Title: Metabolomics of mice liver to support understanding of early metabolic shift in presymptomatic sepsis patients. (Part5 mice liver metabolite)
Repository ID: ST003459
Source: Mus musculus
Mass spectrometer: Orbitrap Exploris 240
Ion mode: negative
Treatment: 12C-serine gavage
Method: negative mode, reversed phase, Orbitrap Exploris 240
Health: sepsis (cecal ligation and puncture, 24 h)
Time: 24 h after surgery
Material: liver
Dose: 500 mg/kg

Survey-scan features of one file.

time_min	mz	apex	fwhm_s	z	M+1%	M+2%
7.84	100.934	1.6e6	10	-	-	-
7.85	125.873	8.4e5	9	-	-	-
7.91	488.238	3.0e5	3	-	-	-
7.94	326.903	4.1e5	90	-	-	-
7.96	293.176	6.2e5	3	1	18	-
7.97	428.070	2.5e5	3	1	17	-
7.99	472.834	4.9e5	82	-	-	-
7.99	102.949	3.7e5	36	-	-	-
8.01	135.902	1.7e6	25	-	-	-
8.01	207.139	8.8e5	3	1	13	-
8.02	239.129	3.0e5	3	-	-	-
8.03	331.249	2.7e5	3	-	-	-
8.05	429.988	2.4e5	3	-	-	-
8.05	540.822	2.3e5	80	-	-	-
8.11	390.044	3.1e5	3	-	-	-
8.11	380.015	2.9e5	3	-	-	-
8.19	144.923	5.8e5	50	-	-	-
8.19	101.941	3.2e5	59	-	-	-
8.24	180.973	3.9e5	76	-	-	-
8.24	194.082	2.9e5	3	-	-	-
8.24	203.906	2.7e5	74	-	-	-
8.27	458.001	1.9e6	3	1	32	16
8.27	447.972	7.4e5	3	1	29	49
8.36	215.869	1.3e6	59	1	3	-
8.36	177.957	7.9e5	68	-	-	-
8.36	173.926	4.2e5	60	-	-	-
8.36	201.889	4.2e5	57	-	-	-
8.36	207.837	3.0e5	57	-	-	-
8.37	221.947	1.7e6	67	-	-	-
8.37	211.918	1.3e6	62	-	-	-
8.40	235.926	2.3e6	67	-	-	-
8.41	343.260	2.8e5	3	-	-	-
8.48	239.067	3.5e5	4	-	-	-
8.50	224.896	4.7e5	58	-	-	-
8.51	265.148	4.1e6	3	1	13	4
8.52	145.931	2.4e6	67	-	-	-
8.52	135.902	2.4e6	41	1	1	30
8.52	225.897	2.1e6	59	-	-	-
8.52	125.873	1.4e6	53	-	-	-
8.52	217.866	8.4e5	59	-	-	-
8.52	167.928	7.3e5	57	-	-	-
8.52	227.894	6.7e5	63	-	-	-
8.52	234.924	4.7e5	57	-	-	-
8.52	213.915	4.0e5	63	-	-	-
8.52	205.840	2.8e5	52	-	-	-
8.57	297.153	2.2e6	8	1	16	5
8.57	307.856	3.0e5	68	-	-	-
8.60	326.830	3.2e5	76	-	-	-
8.65	248.904	2.8e5	57	-	-	-
8.68	127.870	9.1e5	57	-	-	-
8.68	148.879	4.3e5	53	-	-	-
8.68	238.875	3.2e5	59	-	-	-
8.68	203.886	2.8e5	59	-	-	-
8.69	192.993	4.1e5	61	-	-	-
8.69	313.239	2.5e5	3	-	-	-
8.69	352.853	2.3e5	27	-	-	-
8.72	206.973	1.0e6	57	-	-	-
8.79	546.199	8.4e5	5	-	-	-
8.79	548.195	2.4e5	5	-	-	-
8.80	556.228	1.9e6	5	-	-	-
8.80	202.079	1.1e6	4	1	13	-
8.80	511.230	9.9e5	4	1	32	9
8.80	421.227	3.0e5	5	1	25	-
8.81	411.305	2.7e7	4	1	28	4
8.81	457.311	2.3e7	4	1	27	5
8.81	112.986	5.4e6	19	1	2	-
8.81	823.619	3.7e6	3	1	50	17
8.81	525.299	2.7e6	3	1	28	5
8.81	479.293	2.2e6	4	1	29	4
8.81	447.282	1.7e6	3	1	28	26
8.81	474.301	1.5e6	3	1	29	6
8.81	557.234	1.2e6	4	1	23	24
8.81	845.600	1.2e6	3	1	55	15
8.81	723.482	8.2e5	3	1	48	15
8.81	876.530	7.9e5	3	1	62	18
8.81	547.281	6.9e5	4	1	33	-
8.81	470.289	6.2e5	3	1	35	-
8.81	625.223	5.8e5	4	1	35	24
8.81	552.234	5.3e5	3	1	30	32
8.81	657.161	4.4e5	4	1	34	28
8.81	912.507	4.3e5	3	1	75	49
8.81	540.234	3.9e5	3	1	36	18
8.81	923.543	3.3e5	3	1	61	21
8.81	541.263	3.1e5	4	-	-	-
8.81	579.218	2.9e5	4	1	33	-
8.81	693.211	2.7e5	5	1	33	29
8.81	456.304	2.4e5	3	-	-	-
8.81	859.595	2.4e5	3	-	-	-
8.82	536.171	4.5e5	5	1	57	64
8.82	132.868	3.8e5	20	-	-	-
8.82	547.204	3.8e5	5	-	-	-
8.83	68.996	2.6e6	102	-	-	-
8.83	102.949	4.3e5	106	-	-	-
8.84	309.174	3.8e6	3	1	16	-
8.93	532.020	1.7e6	3	1	38	22
8.93	521.991	7.0e5	3	1	38	51
8.95	311.169	4.3e6	6	1	19	4
8.95	379.156	2.9e5	6	1	24	-
8.98	125.873	1.4e6	30	-	-	-
9.04	145.931	6.7e6	3	1	2	1
9.04	100.934	5.4e6	3	-	-	-
9.04	135.902	2.9e6	111	-	-	-
9.04	352.854	2.8e6	3	-	-	-
9.04	529.803	2.0e6	3	-	-	-
9.04	129.936	1.9e6	3	1	1	-
9.04	144.923	1.8e6	3	-	-	-
9.04	338.874	8.2e5	3	-	-	-
9.04	173.926	7.9e5	3	-	-	-
9.04	515.823	7.4e5	3	-	-	-
9.04	101.934	6.5e5	3	-	-	-
9.04	85.947	6.4e5	3	-	-	-
9.04	420.841	5.1e5	3	-	-	-
9.04	252.916	4.5e5	3	-	-	-
9.04	115.921	4.2e5	3	-	-	-
9.04	238.937	3.2e5	3	-	-	-
9.04	99.926	3.1e5	3	-	-	-
9.04	116.929	2.9e5	3	-	-	-
9.04	98.939	2.5e5	3	-	-	-
9.06	353.200	2.2e6	3	1	19	4
9.07	446.161	7.8e5	5	1	21	-
9.07	393.250	4.1e5	5	1	25	-
9.07	495.116	2.5e5	4	1	21	33
9.08	436.132	8.0e5	5	1	22	32
9.08	472.109	4.7e5	5	1	25	76
9.17	421.227	4.2e6	4	1	22	3
9.18	397.227	1.2e6	4	1	22	-
9.26	112.986	3.4e6	39	-	-	-
9.26	68.996	1.7e6	154	-	-	-
9.26	398.072	5.5e5	4	1	19	57
9.26	408.101	3.8e5	4	-	-	-
9.27	441.253	8.0e5	4	1	24	-
9.34	485.279	5.3e5	4	1	26	-
9.37	125.873	1.2e6	3	-	-	-
9.41	293.179	1.7e6	4	1	18	5
9.41	529.306	3.3e5	4	1	24	-
9.43	325.184	4.8e6	7	1	19	4
9.43	393.172	2.7e5	8	1	30	-
9.80	125.873	1.3e6	29	-	-	-
9.94	337.206	6.4e5	4	1	18	-
9.96	100.934	1.2e7	3	-	-	-
9.96	144.923	3.0e6	3	-	-	-
9.96	200.859	1.5e6	5	-	-	-
9.96	101.934	1.3e6	3	-	-	-
9.96	115.921	7.5e5	3	-	-	-
9.96	98.939	5.2e5	3	-	-	-
9.96	116.929	4.6e5	3	-	-	-
9.96	99.926	3.8e5	3	-	-	-
9.96	145.924	3.4e5	3	-	-	-
9.96	212.911	3.3e5	3	-	-	-
9.96	134.895	2.6e5	3	-	-	-
9.98	606.039	3.7e5	5	1	56	26
10.02	339.200	1.7e6	7	1	21	4
10.03	112.986	3.0e6	43	-	-	-
10.03	564.331	5.0e5	4	1	27	-
10.03	328.098	2.7e5	4	1	21	-
10.12	352.853	4.6e5	5	-	-	-
10.12	529.802	2.5e5	3	-	-	-
10.18	125.873	1.5e6	32	-	-	-
10.24	381.232	4.4e5	4	1	21	-
10.36	132.868	2.7e5	72	-	-	-
10.44	425.258	2.3e5	5	1	24	-
10.53	125.873	1.5e6	14	-	-	-
10.65	112.986	2.7e6	6	-	-	-
10.70	112.986	2.7e6	15	-	-	-
10.81	125.873	1.4e6	4	-	-	-
10.82	135.902	2.6e6	15	-	-	-
10.92	125.873	1.5e6	3	-	-	-
10.98	112.986	2.7e6	4	-	-	-
11.02	112.986	2.6e6	39	-	-	-
11.69	125.873	1.5e6	8	-	-	-
11.79	102.949	4.2e5	143	-	-	-
11.81	125.873	1.5e6	7	-	-	-
12.07	100.934	1.3e7	3	-	-	-
12.07	144.923	4.0e6	3	-	-	-
12.07	529.803	2.5e6	3	-	-	-
12.07	129.936	2.2e6	3	-	-	-
12.07	352.854	2.1e6	3	-	-	-
12.07	101.934	1.5e6	3	-	-	-
12.07	515.823	8.9e5	3	1	18	-
12.07	115.921	8.7e5	3	-	-	-
12.07	183.856	7.7e5	3	-	-	-
12.07	338.874	5.9e5	3	-	-	-
12.07	98.939	5.9e5	3	-	-	-
12.07	212.911	5.3e5	3	-	-	-
12.07	99.926	5.3e5	3	-	-	-
12.07	420.841	4.7e5	3	-	-	-
12.07	201.867	4.7e5	5	-	-	-
12.07	145.924	4.6e5	3	-	-	-
12.07	116.929	4.3e5	3	-	-	-
12.07	134.895	3.8e5	3	-	-	-
12.07	102.933	3.1e5	3	-	-	-
12.07	132.923	2.5e5	3	-	-	-
12.69	135.902	2.9e6	34	-	-	-
12.69	99.926	2.7e5	3	-	-	-
12.71	102.949	3.8e5	45	-	-	-
12.93	125.873	1.4e6	21	-	-	-
12.94	100.934	6.5e6	3	-	-	-
12.94	144.923	1.8e6	3	-	-	-
12.94	101.934	7.9e5	3	-	-	-
12.94	200.859	7.0e5	4	-	-	-
